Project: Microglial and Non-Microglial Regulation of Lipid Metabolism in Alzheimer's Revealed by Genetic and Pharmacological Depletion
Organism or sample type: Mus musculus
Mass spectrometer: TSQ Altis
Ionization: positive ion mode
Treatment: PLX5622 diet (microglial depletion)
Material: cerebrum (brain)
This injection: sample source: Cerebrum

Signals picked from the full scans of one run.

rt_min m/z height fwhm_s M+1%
0.06 617.2 7.4e5 6 -
0.09 717.8 2.4e5 10 -
0.09 804.0 1.7e5 5 -
0.10 798.5 2.7e5 6 -
0.10 539.6 2.3e5 5 -
0.10 807.9 1.1e5 7 -
0.12 782.6 3.4e5 3 -
0.14 663.6 3.6e5 3 -
0.14 676.7 3.2e5 7 -
0.14 839.7 2.8e5 5 -
0.14 847.9 2.4e5 6 -
0.15 570.7 4.8e5 9 -
0.15 642.6 2.6e5 8 -
0.16 690.6 2.2e5 7 -
0.16 569.6 2.0e5 4 -
0.16 828.2 1.7e5 4 -
0.17 638.0 2.5e5 4 -
0.17 700.1 1.8e5 7 -
0.20 582.6 3.5e5 6 -
0.21 632.2 6.1e5 2 -
0.21 810.0 1.8e5 5 -
0.21 684.8 1.5e5 6 -
0.22 748.5 2.3e5 4 -
0.22 552.9 2.1e5 4 -
0.23 500.4 2.4e5 4 -
0.25 646.8 2.7e5 10 -
0.26 563.8 3.7e5 7 -
